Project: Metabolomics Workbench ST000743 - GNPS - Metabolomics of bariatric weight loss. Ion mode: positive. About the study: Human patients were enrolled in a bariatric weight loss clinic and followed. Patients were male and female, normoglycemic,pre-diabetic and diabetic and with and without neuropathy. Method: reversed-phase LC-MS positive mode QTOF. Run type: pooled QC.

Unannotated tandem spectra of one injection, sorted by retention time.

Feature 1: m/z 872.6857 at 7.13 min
184.0726	35
813.6216	11
814.6237	100

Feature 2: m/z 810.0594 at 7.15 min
184.0732	100
750.5505	5
762.6078	8
785.5752	5
785.6608	5

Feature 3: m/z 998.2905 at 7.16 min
281.0514	11
341.0177	12
355.0704	33
371.1018	41
429.0883	30
445.1204	29
503.1077	17
519.1374	7
963.2531	27
998.2894	100

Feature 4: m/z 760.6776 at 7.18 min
125.0001	5
184.0729	100
185.0757	37
742.6317	14
758.2105	7

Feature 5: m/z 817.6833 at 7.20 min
184.0733	24
465.3441	4
758.5261	2
759.6371	40
761.5880	4
799.6674	3
817.6786	100

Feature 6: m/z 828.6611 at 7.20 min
184.0730	17
770.6049	100
828.6487	80

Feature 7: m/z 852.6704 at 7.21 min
184.0727	15
794.6031	100

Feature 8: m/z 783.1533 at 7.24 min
184.0723	100
185.0797	8
599.5514	9
641.5530	6
642.5520	23
722.5537	10
723.5173	6
723.5629	9
724.5419	13
781.6091	10

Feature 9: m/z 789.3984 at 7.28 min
125.0001	7
184.0730	100
185.0756	41
787.1066	13

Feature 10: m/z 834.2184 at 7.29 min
281.0512	7
341.0166	6
355.0695	27
371.1010	30
429.0877	13
445.1199	16
651.5933	6
774.5738	5
775.5827	9
834.2213	100

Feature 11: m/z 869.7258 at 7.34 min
184.0722	14
811.6004	7
811.6681	100
869.7195	20

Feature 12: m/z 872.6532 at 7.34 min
184.0729	12
814.6325	55
872.6541	100

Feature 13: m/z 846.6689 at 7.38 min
184.0733	12
788.6170	100

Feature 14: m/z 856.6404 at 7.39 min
184.0727	11
798.6276	13
856.6433	100

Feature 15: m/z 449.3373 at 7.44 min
59.0625	48
410.3079	2
419.3101	14
449.3386	100

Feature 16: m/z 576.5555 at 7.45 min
133.0793	4
133.0874	8
150.0270	9
177.1086	22
195.1207	100
281.1623	24

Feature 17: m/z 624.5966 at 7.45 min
326.2798	10
327.2531	22
491.4089	9
548.5469	10
575.5292	12
589.5125	65
606.5668	20
606.6207	12
622.6112	10
624.6036	100

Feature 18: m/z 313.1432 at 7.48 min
57.0751	6
91.0556	72
149.0223	100
205.0858	27
226.9957	7
240.1317	5
257.2466	16
313.1423	63

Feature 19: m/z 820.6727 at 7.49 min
184.0721	23
615.5745	8
637.5489	12
761.5429	78
762.6014	100

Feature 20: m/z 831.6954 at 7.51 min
184.0732	19
773.6512	22
831.6922	100

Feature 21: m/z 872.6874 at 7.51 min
184.0726	13
814.6349	100

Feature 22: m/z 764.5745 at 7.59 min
102.1272	12
184.0731	2
185.0760	1
495.2665	2
551.3278	3
579.5347	4
607.3907	5
663.4514	17
762.1272	1
764.5735	100

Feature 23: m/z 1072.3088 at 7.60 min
281.0510	9
341.0181	8
355.0701	28
371.1013	30
429.0893	21
445.1209	24
503.1081	12
519.1403	5
1037.2732	25
1072.3082	100

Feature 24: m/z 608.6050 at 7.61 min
327.0803	20
328.0872	18
383.1300	13
439.2042	13
440.2083	52
495.2605	32
496.2677	85
496.2909	17
552.3328	100
572.6007	19

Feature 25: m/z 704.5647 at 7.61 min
184.0736	11
185.0793	2
294.3190	1
307.2969	1
313.2736	23
364.2590	1
392.2869	14
563.5372	9
686.5474	1
704.5622	100

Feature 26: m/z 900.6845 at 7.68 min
184.0727	8
813.6926	18
815.6823	2
842.6591	6
900.6839	100

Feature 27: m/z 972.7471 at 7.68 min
264.2696	5
612.6105	7
630.6219	54
648.6273	9
792.6933	3
912.6213	5
954.7285	59
972.7379	100

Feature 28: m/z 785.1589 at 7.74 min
184.0727	100
185.0733	8

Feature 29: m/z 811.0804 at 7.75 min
184.0714	14
626.5871	9
627.5840	64
628.5944	7
750.5748	8
751.5782	100
752.5860	14

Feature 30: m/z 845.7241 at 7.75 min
184.0729	17
787.6687	100
845.7177	25

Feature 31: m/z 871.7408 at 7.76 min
184.0729	14
813.6838	100
871.7312	22

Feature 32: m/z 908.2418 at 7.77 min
281.0498	6
297.0830	2
341.0180	7
355.0696	19
371.1008	23
429.0893	10
445.1189	17
519.1401	3
850.6699	11
908.2392	100

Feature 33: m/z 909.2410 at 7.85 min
184.0730	8
355.0732	5
356.0686	4
371.0984	7
372.1011	5
445.1190	4
850.6644	28
851.6713	100
909.2438	68

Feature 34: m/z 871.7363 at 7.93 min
184.0729	13
813.6827	100
871.7280	22

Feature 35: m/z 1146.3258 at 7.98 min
281.0512	6
341.0178	6
355.0703	19
371.1018	22
429.0891	19
445.1207	17
503.1084	8
519.1393	4
1111.2916	24
1146.3280	100

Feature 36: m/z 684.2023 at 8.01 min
147.0654	2
207.0317	3
221.0842	6
267.0008	2
281.0510	4
341.0184	20
355.0706	14
400.9847	3
429.0895	35
684.2043	100

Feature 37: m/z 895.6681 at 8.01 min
301.1402	19
617.5142	100
835.6732	8
895.6756	86

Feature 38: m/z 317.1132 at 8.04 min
86.0958	4
98.9744	2
246.2248	7
256.9635	4
299.1434	8
300.2491	2
317.1176	100

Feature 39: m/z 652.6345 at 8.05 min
355.2777	34
355.2966	50
379.2832	57
381.2982	25
435.3459	20
547.4726	37
575.5228	24
616.5833	20
617.5539	100
634.6251	21

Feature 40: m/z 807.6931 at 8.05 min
184.0735	4
624.5168	2
624.5728	3
624.6248	6
643.5206	3
696.3132	1
748.4812	1
748.5240	2
748.6152	17
807.6868	100

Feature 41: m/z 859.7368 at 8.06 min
184.0721	13
801.6815	100

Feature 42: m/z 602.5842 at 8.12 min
236.2396	5
262.2542	23
280.2650	5
283.2570	14
567.5222	19
572.5849	5
584.5840	9
585.5349	5
585.5589	3
602.5827	100

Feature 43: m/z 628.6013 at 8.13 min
262.2516	11
264.2678	9
282.2772	2
340.2894	1
411.3478	10
439.3755	7
593.5444	6
598.5911	1
610.5875	5
628.5976	100

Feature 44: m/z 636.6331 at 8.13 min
250.2531	11
264.2657	47
282.2682	7
337.2692	15
339.2850	12
600.5979	13
601.5218	38
601.5730	7
618.6171	100
636.6312	90

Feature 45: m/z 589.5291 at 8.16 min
59.0618	13
221.1107	2
370.3560	2
589.5208	100

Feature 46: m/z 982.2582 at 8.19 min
266.9991	2
281.0503	4
341.0169	4
355.0702	14
371.1010	18
429.0886	8
445.1196	13
503.1078	2
519.1392	3
982.2581	100

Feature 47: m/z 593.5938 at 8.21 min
309.3274	10
310.3077	29
327.3385	12
427.8246	1
593.5978	100

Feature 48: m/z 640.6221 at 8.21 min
264.2695	4
300.2928	3
318.2995	3
341.2979	3
604.5941	2
604.6132	4
605.5451	28
622.6107	34
622.6503	3
640.6248	100

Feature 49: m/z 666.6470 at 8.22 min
59.0620	2
264.2673	2
337.2731	3
369.3331	3
369.3571	2
607.5620	2
630.6118	3
631.5629	20
648.6283	21
666.6415	100

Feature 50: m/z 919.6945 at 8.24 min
654.6158	5
778.6123	16
837.6819	83
919.6840	100

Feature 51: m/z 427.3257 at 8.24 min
105.0379	2
162.9447	22
185.1381	3
222.0181	6
264.2628	3
295.2099	3
344.9857	6
383.1730	3
418.3187	30
427.3275	100

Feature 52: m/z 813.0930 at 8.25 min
184.0740	100
264.2708	24
278.2898	11
602.6226	8
614.6275	17
632.6288	35
632.6588	11
650.6558	6
794.6873	97
810.6060	7

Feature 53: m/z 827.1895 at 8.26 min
184.0727	27
654.6193	8
655.6246	8
778.6035	13
779.6125	11
815.6866	100
816.7019	84
827.1871	45

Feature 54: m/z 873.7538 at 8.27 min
184.0729	15
815.7002	100
873.7526	22

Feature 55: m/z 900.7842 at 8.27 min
184.0753	5
695.6304	9
717.6158	18
815.7049	4
840.6910	4
841.6084	100
900.7859	89

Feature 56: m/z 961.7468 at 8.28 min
184.0758	6
837.6786	8
876.7006	5
902.7043	8
903.7084	99
961.7488	100

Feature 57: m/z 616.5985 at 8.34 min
262.2535	18
313.2718	5
314.2757	9
315.2797	5
342.3079	9
343.3090	8
581.5399	51
598.5944	6
599.5496	4
616.5937	100

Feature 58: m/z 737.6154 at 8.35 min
59.0625	5
74.0965	4
179.0013	4
369.3553	4
370.3516	8
579.5322	14
702.5594	2
702.5836	13
720.6080	6
737.6198	100

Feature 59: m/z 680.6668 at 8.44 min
59.0625	14
381.3005	5
383.3140	8
407.3138	5
495.2656	10
551.3306	12
575.5017	6
607.3884	17
663.4550	57
680.6637	100

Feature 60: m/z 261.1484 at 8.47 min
98.9753	97
99.9794	30
139.9932	23
141.0029	31
152.1080	24
159.0428	33
160.0042	100
244.1309	31
261.1468	11
